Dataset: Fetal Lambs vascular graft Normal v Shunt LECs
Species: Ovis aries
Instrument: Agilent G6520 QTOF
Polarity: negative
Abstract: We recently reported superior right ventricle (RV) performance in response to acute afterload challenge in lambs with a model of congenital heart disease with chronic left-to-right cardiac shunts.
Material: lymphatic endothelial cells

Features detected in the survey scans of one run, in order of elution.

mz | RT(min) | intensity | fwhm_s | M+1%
400.806 | 10.61 | 8.3e2 | 7 | -
420.852 | 10.63 | 9.2e2 | 85 | -
414.815 | 10.63 | 8.8e2 | 16 | -
233.044 | 10.65 | 1.4e3 | 40 | -
311.167 | 10.65 | 8.7e2 | 12 | -
325.185 | 10.66 | 9.3e2 | 30 | -
182.963 | 10.68 | 1.2e3 | 26 | -
162.981 | 10.68 | 1.0e3 | 13 | -
280.235 | 10.68 | 9.9e2 | 40 | -
780.028 | 10.70 | 1.1e3 | 44 | -
156.951 | 10.70 | 9.5e2 | 40 | -
249.974 | 10.70 | 8.8e2 | 21 | -
208.074 | 10.70 | 8.4e2 | 10 | -
235.179 | 10.71 | 9.2e2 | 26 | -
997.009 | 10.73 | 8.7e2 | 37 | -
882.997 | 10.75 | 8.6e2 | 42 | -
130.994 | 10.75 | 8.5e2 | 18 | -
311.171 | 10.76 | 9.5e2 | 35 | -
208.069 | 10.78 | 9.5e2 | 9 | -
414.812 | 10.83 | 9.7e2 | 9 | -
232.927 | 10.85 | 1.4e3 | 12 | -
969.004 | 10.85 | 1.1e3 | 70 | -
396.834 | 10.85 | 1.0e3 | 5 | -
264.928 | 10.85 | 9.3e2 | 74 | -
247.053 | 10.85 | 8.6e2 | 17 | -
265.146 | 10.86 | 9.6e2 | 34 | -
285.099 | 10.86 | 8.3e2 | 54 | -
284.269 | 10.86 | 8.1e2 | 8 | -
408.830 | 10.88 | 1.1e3 | 6 | -
396.219 | 10.88 | 8.9e2 | 24 | -
256.897 | 10.88 | 8.7e2 | 20 | -
410.830 | 10.90 | 1.3e3 | 102 | -
249.978 | 10.91 | 8.4e2 | 13 | -
254.902 | 10.95 | 1.3e3 | 15 | -
177.040 | 10.95 | 9.1e2 | 35 | -
956.977 | 10.96 | 1.4e3 | 67 | -
130.991 | 10.96 | 8.5e2 | 30 | -
422.842 | 11.01 | 1.0e3 | 34 | -
241.218 | 11.03 | 1.1e3 | 40 | -
406.851 | 11.06 | 8.4e2 | 34 | -
156.953 | 11.08 | 1.1e3 | 27 | -
129.091 | 11.08 | 1.0e3 | 31 | -
138.019 | 11.08 | 9.8e2 | 128 | -
396.837 | 11.10 | 1.0e3 | 27 | -
135.971 | 11.11 | 1.3e3 | 76 | -
256.900 | 11.11 | 1.1e3 | 32 | -
402.792 | 11.13 | 1.0e3 | 47 | -
254.899 | 11.16 | 1.4e3 | 8 | -
247.059 | 11.16 | 1.1e3 | 25 | -
180.861 | 11.16 | 1.1e3 | 39 | -
182.963 | 11.16 | 9.6e2 | 7 | -
262.931 | 11.18 | 9.1e2 | 8 | -
408.836 | 11.20 | 1.1e3 | 26 | -
204.913 | 11.25 | 1.4e3 | 62 | -
249.977 | 11.25 | 8.8e2 | 17 | -
233.047 | 11.26 | 1.6e3 | 18 | -
232.928 | 11.26 | 9.5e2 | 6 | -
416.852 | 11.30 | 8.9e2 | 6 | -
263.032 | 11.31 | 1.5e3 | 8 | -
180.990 | 11.35 | 8.8e2 | 15 | -
412.820 | 11.36 | 1.2e3 | 106 | -
414.814 | 11.41 | 9.3e2 | 45 | -
400.796 | 11.43 | 1.1e3 | 9 | -
408.839 | 11.43 | 9.9e2 | 9 | -
249.973 | 11.43 | 8.5e2 | 12 | -
233.043 | 11.45 | 1.3e3 | 12 | -
334.893 | 11.45 | 1.2e3 | 56 | -
256.237 | 11.46 | 1.2e3 | 9 | -
766.012 | 11.46 | 9.8e2 | 174 | -
136.872 | 11.48 | 1.6e3 | 328 | -
156.953 | 11.48 | 1.5e3 | 29 | -
138.942 | 11.48 | 1.4e3 | 127 | -
134.980 | 11.48 | 9.9e2 | 8 | -
182.967 | 11.48 | 8.9e2 | 8 | -
164.990 | 11.48 | 8.1e2 | 16 | -
254.901 | 11.50 | 1.5e3 | 23 | -
130.992 | 11.50 | 8.4e2 | 15 | -
198.964 | 11.53 | 1.0e3 | 21 | -
400.856 | 11.55 | 9.4e2 | 15 | -
807.991 | 11.56 | 1.3e3 | 54 | -
194.937 | 11.56 | 1.3e3 | 29 | -
867.008 | 11.56 | 1.2e3 | 183 | -
174.956 | 11.58 | 1.0e3 | 13 | -
230.988 | 11.58 | 8.1e2 | 9 | -
127.001 | 11.60 | 1.7e3 | 56 | -
402.792 | 11.61 | 1.2e3 | 28 | -
247.056 | 11.63 | 8.2e2 | 8 | -
252.903 | 11.65 | 1.4e3 | 32 | -
180.995 | 11.65 | 1.2e3 | 10 | -
162.971 | 11.71 | 1.6e3 | 27 | -
170.833 | 11.71 | 1.1e3 | 43 | -
178.864 | 11.73 | 9.1e2 | 123 | -
334.896 | 11.73 | 8.9e2 | 12 | -
149.003 | 11.73 | 8.2e2 | 29 | -
398.810 | 11.75 | 1.1e3 | 23 | -
424.835 | 11.75 | 8.3e2 | 40 | -
422.841 | 11.75 | 8.2e2 | 21 | -
400.795 | 11.76 | 1.3e3 | 18 | -
180.993 | 11.78 | 9.1e2 | 34 | -
280.236 | 11.80 | 8.0e2 | 40 | -
182.963 | 11.81 | 1.1e3 | 32 | -
394.843 | 11.81 | 1.0e3 | 27 | -
262.930 | 11.83 | 1.1e3 | 57 | -
396.837 | 11.83 | 1.1e3 | 38 | -
254.900 | 11.91 | 1.3e3 | 17 | -
398.820 | 11.91 | 1.0e3 | 12 | -
130.991 | 11.91 | 8.9e2 | 16 | -
134.978 | 11.93 | 1.2e3 | 69 | -
172.830 | 11.95 | 8.1e2 | 77 | -
410.824 | 11.96 | 1.6e3 | 72 | -
969.005 | 12.00 | 1.1e3 | 26 | -
256.903 | 12.00 | 8.7e2 | 8 | -
766.011 | 12.01 | 1.1e3 | 27 | -
254.903 | 12.03 | 1.4e3 | 10 | -
202.992 | 12.03 | 9.7e2 | 13 | -
198.959 | 12.03 | 8.5e2 | 8 | -
420.846 | 12.05 | 9.6e2 | 38 | -
247.054 | 12.05 | 8.7e2 | 5 | -
129.092 | 12.06 | 9.3e2 | 30 | -
412.823 | 12.06 | 9.0e2 | 8 | -
252.901 | 12.08 | 1.2e3 | 29 | -
202.988 | 12.10 | 1.4e3 | 34 | -
256.900 | 12.10 | 1.0e3 | 43 | -
194.934 | 12.10 | 1.0e3 | 13 | -
249.975 | 12.11 | 8.7e2 | 43 | -
227.202 | 12.13 | 1.4e3 | 10 | -
408.832 | 12.13 | 1.1e3 | 44 | -
235.181 | 12.13 | 1.1e3 | 26 | -
400.799 | 12.15 | 1.2e3 | 9 | -
134.875 | 12.18 | 1.5e3 | 376 | -
204.912 | 12.18 | 1.1e3 | 63 | -
398.814 | 12.18 | 1.1e3 | 12 | -
178.865 | 12.20 | 8.8e2 | 18 | -
244.964 | 12.21 | 1.7e3 | 24 | -
412.824 | 12.21 | 1.0e3 | 5 | -
969.007 | 12.23 | 9.4e2 | 58 | -
182.963 | 12.23 | 9.2e2 | 66 | -
194.938 | 12.25 | 1.1e3 | 6 | -
396.834 | 12.30 | 1.0e3 | 11 | -
394.842 | 12.30 | 9.8e2 | 26 | -
484.861 | 12.30 | 8.3e2 | 22 | -
254.901 | 12.33 | 1.2e3 | 22 | -
256.898 | 12.33 | 1.1e3 | 41 | -
135.971 | 12.33 | 8.5e2 | 12 | -
402.792 | 12.35 | 8.8e2 | 8 | -
202.990 | 12.38 | 1.2e3 | 31 | -
412.825 | 12.38 | 9.5e2 | 8 | -
396.839 | 12.40 | 1.1e3 | 11 | -
152.035 | 12.40 | 8.4e2 | 34 | -
386.816 | 12.40 | 8.0e2 | 30 | -
284.269 | 12.41 | 9.2e2 | 22 | -
264.927 | 12.41 | 8.9e2 | 95 | -
129.091 | 12.41 | 8.9e2 | 28 | -
422.842 | 12.41 | 8.0e2 | 11 | -
201.026 | 12.51 | 1.1e3 | 9 | -
241.216 | 12.51 | 9.1e2 | 33 | -
233.045 | 12.53 | 1.5e3 | 64 | -
208.072 | 12.53 | 8.7e2 | 20 | -
199.170 | 12.56 | 1.4e3 | 40 | -
311.170 | 12.56 | 8.5e2 | 10 | -
282.252 | 12.58 | 1.4e3 | 166 | -
180.861 | 12.58 | 1.2e3 | 103 | -
178.864 | 12.58 | 8.4e2 | 36 | -
201.023 | 12.60 | 1.2e3 | 13 | -
228.935 | 12.61 | 1.1e3 | 32 | -
398.806 | 12.61 | 1.0e3 | 9 | -
394.847 | 12.61 | 9.6e2 | 11 | -
402.790 | 12.61 | 9.1e2 | 26 | -
400.798 | 12.63 | 1.2e3 | 56 | -
433.296 | 12.63 | 9.6e2 | 37 | -
262.927 | 12.63 | 8.2e2 | 12 | -
325.183 | 12.65 | 8.2e2 | 16 | -
408.833 | 12.68 | 1.2e3 | 8 | -
134.978 | 12.68 | 9.6e2 | 12 | -
394.841 | 12.68 | 9.2e2 | 23 | -
396.839 | 12.70 | 9.9e2 | 8 | -
233.043 | 12.71 | 1.3e3 | 9 | -
396.834 | 12.71 | 1.1e3 | 16 | -
185.153 | 12.71 | 8.9e2 | 9 | -
202.987 | 12.75 | 1.3e3 | 41 | -
264.929 | 12.76 | 8.2e2 | 17 | -
235.180 | 12.78 | 1.0e3 | 45 | -
194.986 | 12.78 | 1.0e3 | 27 | -
138.869 | 12.80 | 1.3e3 | 221 | -
398.813 | 12.80 | 8.7e2 | 9 | -
176.991 | 12.83 | 1.6e3 | 7 | -
173.955 | 12.83 | 8.4e2 | 9 | -
172.830 | 12.86 | 8.5e2 | 70 | -
233.044 | 12.88 | 1.5e3 | 25 | -
156.948 | 12.88 | 9.3e2 | 62 | -
422.841 | 12.88 | 8.3e2 | 33 | -
254.898 | 12.90 | 1.3e3 | 29 | -
121.030 | 12.95 | 1.4e3 | 193 | -
285.099 | 12.96 | 8.8e2 | 23 | -
256.900 | 12.98 | 1.2e3 | 21 | -
247.050 | 12.98 | 8.4e2 | 17 | -
406.853 | 12.98 | 8.2e2 | 14 | -
433.295 | 13.00 | 1.1e3 | 15 | -
202.990 | 13.00 | 8.3e2 | 10 | -
472.848 | 13.01 | 8.7e2 | 6 | -
